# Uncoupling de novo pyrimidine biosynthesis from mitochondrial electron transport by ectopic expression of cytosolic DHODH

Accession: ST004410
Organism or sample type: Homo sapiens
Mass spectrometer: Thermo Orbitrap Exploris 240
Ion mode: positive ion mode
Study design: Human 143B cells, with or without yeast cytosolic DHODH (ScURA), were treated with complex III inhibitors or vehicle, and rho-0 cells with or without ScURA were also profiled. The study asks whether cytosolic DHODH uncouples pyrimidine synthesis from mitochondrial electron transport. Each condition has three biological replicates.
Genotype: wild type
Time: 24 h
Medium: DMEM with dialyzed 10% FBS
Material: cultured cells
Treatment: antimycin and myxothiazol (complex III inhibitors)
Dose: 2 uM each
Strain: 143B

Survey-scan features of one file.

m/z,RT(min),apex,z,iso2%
126.895,6.24,1.1e5,-,-
204.098,6.24,1.1e5,-,-
207.098,6.24,9.9e4,-,-
167.061,6.24,9.1e4,-,-
246.181,6.24,8.0e4,-,-
162.112,6.26,7.5e5,1,-
183.078,6.26,3.8e5,-,-
277.199,6.26,2.3e5,-,-
203.103,6.26,2.1e5,-,-
429.101,6.26,2.0e5,-,-
119.049,6.27,9.1e5,1,-
195.123,6.27,4.6e5,-,-
124.047,6.27,1.5e5,-,-
107.049,6.27,9.9e4,-,-
241.216,6.27,7.9e4,-,-
226.045,6.29,1.2e6,1,-
148.043,6.29,2.5e5,-,-
363.155,6.29,2.2e5,-,-
91.054,6.29,1.5e5,-,-
121.065,6.29,1.2e5,-,-
199.108,6.29,1.0e5,-,-
223.108,6.30,2.0e5,-,-
343.234,6.30,1.3e5,-,-
122.081,6.32,1.1e6,-,-
182.086,6.32,6.6e5,-,-
79.230,6.32,2.9e5,-,-
198.953,6.32,1.6e5,-,-
218.114,6.32,1.3e5,-,-
165.059,6.32,1.2e5,-,-
116.074,6.32,8.2e4,-,-
182.087,6.33,6.0e5,-,-
212.099,6.33,5.3e5,-,-
146.117,6.33,4.3e5,-,-
182.090,6.33,2.3e5,-,-
275.135,6.33,2.2e5,-,-
115.123,6.33,1.1e5,-,-
381.106,6.33,9.8e4,-,-
212.105,6.33,8.7e4,-,-
184.085,6.35,6.3e5,-,-
247.129,6.35,2.2e5,-,-
95.049,6.35,1.3e5,-,-
79.008,6.36,3.1e5,-,-
79.452,6.36,2.8e5,-,-
182.091,6.36,1.7e5,-,-
180.087,6.36,1.7e5,-,-
182.070,6.36,1.2e5,-,-
214.099,6.38,2.7e5,-,-
597.112,6.38,1.4e5,-,-
181.073,6.38,7.8e4,-,-
575.130,6.39,9.0e5,1,15
247.058,6.39,6.8e5,-,-
378.133,6.39,2.9e5,-,-
718.023,6.39,8.5e4,-,-
261.144,6.41,1.8e5,-,-
243.134,6.41,1.1e5,-,-
237.196,6.41,1.0e5,-,-
155.154,6.46,1.2e5,-,-
274.187,6.47,1.5e5,-,-
252.144,6.49,9.2e4,-,-
182.077,6.50,1.5e5,-,-
344.091,6.50,7.6e4,-,-
181.038,6.52,1.2e6,-,-
78.786,6.52,2.2e5,-,-
364.117,6.52,1.8e5,-,-
240.144,6.53,1.1e5,-,-
102.128,6.55,5.3e5,-,-
79.674,6.55,2.4e5,-,-
403.230,6.55,1.6e5,-,-
716.026,6.55,8.1e4,-,-
60.081,6.56,8.2e4,-,-
79.230,6.58,5.8e5,-,-
176.971,6.58,2.2e5,-,-
88.064,6.58,8.9e4,-,-
212.090,6.60,1.2e5,-,-
715.049,6.61,2.0e5,-,-
220.118,6.61,1.6e5,-,-
111.092,6.61,8.2e4,-,-
102.128,6.63,8.0e5,1,-
151.096,6.63,3.7e5,-,-
116.071,6.64,7.1e5,-,-
79.230,6.67,6.4e5,-,-
224.059,6.67,1.2e5,-,-
195.123,6.69,5.2e5,-,-
79.008,6.70,5.9e5,-,-
198.089,6.72,9.4e4,-,-
167.154,6.73,8.0e4,-,-
194.085,6.77,1.0e6,-,-
79.230,6.77,7.5e5,-,-
105.090,6.77,7.5e4,-,-
158.154,6.78,1.4e5,-,-
131.070,6.80,1.2e5,-,-
711.110,6.80,9.3e4,-,-
579.560,6.80,8.2e4,-,-
212.101,6.81,9.6e4,-,-
247.129,6.83,1.9e5,-,-
249.108,6.83,9.8e4,-,-
178.123,6.84,1.9e5,-,-
384.150,6.84,1.4e5,-,-
204.087,6.86,1.7e5,-,-
306.049,6.86,1.7e5,-,-
402.144,6.87,9.3e4,-,-
235.093,6.87,9.2e4,-,-
73.028,6.87,7.9e4,-,-
715.105,6.89,1.2e5,-,-
711.109,6.89,1.1e5,-,-
105.090,6.89,1.0e5,-,-
61.340,6.89,7.8e4,-,-
275.135,6.91,2.2e5,-,-
385.129,6.91,2.2e5,-,-
720.020,6.91,8.4e4,-,-
71.037,6.92,9.5e4,-,-
171.113,6.94,1.1e6,-,-
104.107,6.94,3.9e5,-,-
344.091,6.94,2.4e5,-,-
240.144,6.94,1.5e5,-,-
279.119,6.94,1.1e5,-,-
578.560,6.94,9.3e4,-,-
396.045,6.94,8.5e4,-,-
527.556,6.94,7.9e4,-,-
79.896,6.95,1.5e5,-,-
869.081,6.95,8.6e4,-,-
267.144,6.95,7.9e4,-,-
314.544,6.97,1.7e5,-,-
878.068,6.97,9.3e4,1,-
343.006,6.97,8.4e4,-,-
310.550,6.98,3.4e5,-,-
474.552,6.98,1.6e5,-,-
605.562,6.98,1.1e5,-,-
61.451,6.98,9.8e4,-,-
365.550,7.00,4.7e5,-,-
79.674,7.00,3.9e5,-,-
79.230,7.02,9.4e5,-,-
393.051,7.02,9.4e5,-,-
313.546,7.02,3.7e5,-,-
258.096,7.02,2.6e5,-,-
124.040,7.02,8.6e4,-,-
604.065,7.03,5.5e5,-,-
312.547,7.03,5.3e5,-,-
715.049,7.03,4.0e5,-,-
711.055,7.03,3.7e5,-,-
230.047,7.03,3.5e5,-,-
258.126,7.03,1.8e5,-,-
258.130,7.03,1.6e5,-,-
821.070,7.03,1.3e5,-,-
282.118,7.03,1.2e5,-,-
297.242,7.03,9.3e4,-,-
524.560,7.03,8.5e4,-,-
577.563,7.03,8.5e4,-,-
264.108,7.03,7.7e4,-,-
258.101,7.05,1.2e6,1,-
723.052,7.05,3.5e5,-,-
183.035,7.05,2.8e5,-,-
715.032,7.05,1.1e5,-,-
87.044,7.05,9.9e4,-,-
338.549,7.05,7.6e4,-,-
339.048,7.06,8.8e5,-,-
609.057,7.06,6.0e5,-,-
337.051,7.06,5.6e5,-,-
288.041,7.06,1.1e5,-,-
89.060,7.06,9.3e4,-,-
607.060,7.08,1.1e6,-,-
450.048,7.08,6.3e5,-,-
875.072,7.08,3.8e5,-,-
876.070,7.08,3.7e5,-,-
503.051,7.08,3.1e5,-,-
870.079,7.08,2.0e5,-,-
79.895,7.08,1.7e5,-,-
713.108,7.08,1.6e5,-,-
350.121,7.08,1.4e5,-,-
711.110,7.08,1.3e5,-,-
193.082,7.08,7.6e4,-,-
497.060,7.09,7.9e5,1,-
367.548,7.09,2.5e5,-,-
363.553,7.09,2.3e5,-,-
394.049,7.09,2.2e5,-,-
422.548,7.09,2.0e5,-,-
196.067,7.09,1.2e5,-,-
608.558,7.09,8.9e4,-,-
873.575,7.09,8.9e4,-,-
289.041,7.11,1.0e6,-,-
606.062,7.11,9.5e5,-,-
420.551,7.11,7.6e5,-,-
660.064,7.11,5.6e5,-,-
78.786,7.11,3.9e5,-,-
445.553,7.11,1.6e5,-,-
180.037,7.11,1.5e5,-,-
558.052,7.11,1.5e5,-,-
581.557,7.11,1.1e5,-,-
500.054,7.11,1.1e5,-,-
525.559,7.11,1.1e5,-,-
315.543,7.11,1.0e5,-,-
339.056,7.11,8.3e4,-,-
442.060,7.12,7.0e5,-,-
658.067,7.12,5.7e5,-,-
395.048,7.12,5.4e5,-,-
472.555,7.12,3.2e5,-,-
88.064,7.12,1.7e5,-,-
156.984,7.12,9.2e4,-,-
501.054,7.14,7.0e5,-,-
341.045,7.14,5.4e5,-,-
443.058,7.14,4.4e5,-,-
389.056,7.14,4.4e5,-,-
232.044,7.14,4.2e5,-,-
79.674,7.14,4.1e5,-,-
549.065,7.14,2.8e5,-,-
552.559,7.14,2.7e5,-,-
256.081,7.14,2.2e5,-,-
258.166,7.14,1.9e5,-,-
810.133,7.14,1.6e5,-,-
444.555,7.14,1.5e5,-,-
178.040,7.14,1.5e5,-,-
390.055,7.14,1.5e5,-,-
602.068,7.14,1.2e5,-,-
210.134,7.14,9.9e4,-,-
872.575,7.14,9.8e4,-,-
555.056,7.16,1.2e6,-,-
419.552,7.16,1.1e6,-,-
79.230,7.16,1.0e6,-,-
391.053,7.16,1.0e6,-,-
344.041,7.16,8.6e5,-,-
79.008,7.16,8.4e5,-,-
79.452,7.16,7.7e5,-,-
874.074,7.16,4.5e5,-,-
364.552,7.16,4.3e5,-,-
78.786,7.16,4.1e5,-,-
871.078,7.16,3.6e5,-,-
656.070,7.16,3.4e5,-,-
471.557,7.16,3.0e5,-,-
392.052,7.16,3.0e5,-,-
610.056,7.16,2.4e5,-,-
548.067,7.16,1.6e5,-,-
654.072,7.16,1.3e5,-,-
197.044,7.16,1.2e5,-,-
666.055,7.16,1.1e5,-,-
309.552,7.16,1.1e5,-,-
133.061,7.16,1.1e5,-,-
874.574,7.16,1.1e5,-,-
419.052,7.16,1.0e5,-,-
61.340,7.16,1.0e5,-,-
556.054,7.17,8.4e5,-,-
662.061,7.17,4.2e5,-,-
366.549,7.17,4.1e5,-,-
416.557,7.17,3.6e5,-,-
355.171,7.17,3.0e5,-,-
611.055,7.17,2.7e5,-,-
473.554,7.17,2.6e5,-,-
553.557,7.17,2.3e5,-,-
877.069,7.17,2.0e5,-,-
145.049,7.17,1.8e5,-,-
714.565,7.17,1.6e5,1,-
606.561,7.17,1.4e5,-,-
713.566,7.17,1.4e5,-,-
258.071,7.17,1.3e5,-,-
178.268,7.17,8.7e4,-,-
311.111,7.17,8.6e4,-,-
180.087,7.19,1.1e6,-,-
605.063,7.19,9.8e5,-,-
499.057,7.19,8.7e5,-,-
603.066,7.19,4.9e5,-,-
162.076,7.19,2.8e5,-,-
641.201,7.19,1.7e5,-,-
168.065,7.19,1.4e5,-,-
418.554,7.20,1.0e6,-,-
550.063,7.20,8.9e5,-,-
872.076,7.20,5.7e5,1,-
348.069,7.20,4.0e5,-,-
354.077,7.20,2.7e5,-,-
97.028,7.20,2.2e5,-,-
328.197,7.20,2.0e5,-,-
397.045,7.20,1.7e5,-,-
231.098,7.20,1.2e5,-,-
608.059,7.22,7.8e5,-,-
121.062,7.22,6.5e5,-,-
421.549,7.22,4.7e5,-,-
211.962,7.22,3.6e5,-,-
495.063,7.22,3.2e5,-,-
291.038,7.22,3.0e5,-,-
664.058,7.22,2.4e5,-,-
85.028,7.22,2.3e5,-,-
269.211,7.22,2.0e5,-,-
365.105,7.23,2.4e5,-,-
233.113,7.23,2.4e5,-,-
125.071,7.23,2.0e5,-,-
161.092,7.23,2.0e5,-,-
106.086,7.23,1.7e5,-,-
417.223,7.25,5.9e5,-,-
416.097,7.25,5.2e5,-,-
251.017,7.25,4.2e5,-,-
271.226,7.25,3.4e5,-,-
230.096,7.26,1.2e6,-,-
436.084,7.26,8.7e5,-,-
71.073,7.26,7.5e5,-,-
98.985,7.26,6.4e5,-,-
335.095,7.26,6.2e5,-,-
98.984,7.26,5.2e5,-,-
64.778,7.26,4.9e5,-,-
406.132,7.26,4.8e5,-,-
240.100,7.26,4.7e5,-,-
688.115,7.26,4.5e5,-,-
258.329,7.26,2.9e5,-,-
399.138,7.26,2.6e5,-,-
214.099,7.26,2.1e5,-,-
179.091,7.26,1.5e5,-,-
349.118,7.28,1.0e6,-,-
269.094,7.28,9.2e5,2,-
124.999,7.28,7.4e5,-,-
226.925,7.28,6.9e5,-,-
86.096,7.28,5.7e5,-,-
574.128,7.28,5.5e5,-,-
433.088,7.28,5.4e5,-,-
391.102,7.28,5.4e5,-,-
60.081,7.28,4.5e5,-,-
71.073,7.28,3.3e5,-,-
257.890,7.28,3.1e5,-,-
166.063,7.28,2.6e5,-,-
277.084,7.29,1.1e6,-,-
469.198,7.29,1.1e6,-,-
226.927,7.29,7.0e5,-,-
208.061,7.29,6.5e5,-,-
654.750,7.29,3.9e5,-,-
284.107,7.29,3.1e5,-,-
166.086,7.29,2.8e5,-,-
86.097,7.29,2.7e5,-,-
491.180,7.31,1.3e6,-,-
389.180,7.31,7.9e5,-,-
397.646,7.31,7.3e5,-,-
221.019,7.31,6.0e5,-,-
262.103,7.31,4.1e5,-,-
259.104,7.31,3.9e5,-,-
362.084,7.31,3.6e5,-,-
445.163,7.31,3.4e5,-,-
327.008,7.33,2.4e5,-,-
98.060,7.33,1.2e5,-,-
74.096,7.34,1.3e6,-,-
284.080,7.34,9.8e5,-,-
686.098,7.34,5.5e5,1,-
306.062,7.34,3.0e5,-,-
375.199,7.34,2.7e5,-,-
148.097,7.34,1.2e5,-,-
133.074,7.36,5.5e5,-,-
148.043,7.36,3.1e5,-,-
250.051,7.36,2.6e5,-,-
343.165,7.36,2.5e5,-,-
427.089,7.36,1.9e5,-,-
168.065,7.36,1.7e5,-,-
190.082,7.36,1.6e5,-,-
530.121,7.36,1.2e5,-,-
176.092,7.37,8.1e5,-,-
148.004,7.37,3.2e5,-,-
348.070,7.37,3.0e5,-,-
306.181,7.37,2.7e5,-,-
789.131,7.37,2.0e5,-,-
91.052,7.37,1.9e5,-,-
811.113,7.37,1.5e5,-,-
317.193,7.37,1.1e5,-,-
396.332,7.37,1.1e5,-,-
247.227,7.39,2.2e5,-,-
130.086,7.39,1.5e5,-,-
176.067,7.39,1.0e5,-,-
90.056,7.40,7.3e5,-,-
185.032,7.40,2.2e5,-,-
147.101,7.42,2.5e5,-,-
151.048,7.42,2.5e5,-,-
105.074,7.42,1.7e5,-,-
284.197,7.42,1.3e5,-,-
73.902,7.42,1.0e5,-,-
530.219,7.42,9.1e4,-,-
405.209,7.43,6.2e5,1,-
587.176,7.43,2.1e5,-,-
315.127,7.43,1.9e5,-,-
73.791,7.45,4.0e5,-,-
235.634,7.45,3.8e5,-,-
83.060,7.45,3.6e5,-,-
110.027,7.45,2.0e5,-,-
470.261,7.45,1.6e5,-,-
476.130,7.45,1.3e5,-,-
498.124,7.45,1.3e5,-,-
90.091,7.45,1.3e5,-,-
77.023,7.45,1.3e5,-,-
352.055,7.45,1.1e5,-,-
147.033,7.45,9.2e4,-,-
344.228,7.45,8.5e4,-,-
331.076,7.47,4.5e5,-,-
340.154,7.47,2.9e5,-,-
541.161,7.47,1.9e5,-,-
336.274,7.47,1.7e5,-,-
195.088,7.47,1.7e5,-,-
198.097,7.47,1.5e5,-,-
617.170,7.47,1.1e5,-,-
565.194,7.47,8.4e4,-,-
130.046,7.48,6.6e5,-,-
254.160,7.48,1.2e5,-,-
637.157,7.50,6.1e5,-,-
151.096,7.50,5.6e5,-,-
147.092,7.50,4.5e5,-,-
147.103,7.50,2.9e5,-,-
332.069,7.50,2.6e5,-,-
268.139,7.50,2.1e5,-,-
520.182,7.50,1.8e5,-,-
275.135,7.50,1.5e5,-,-
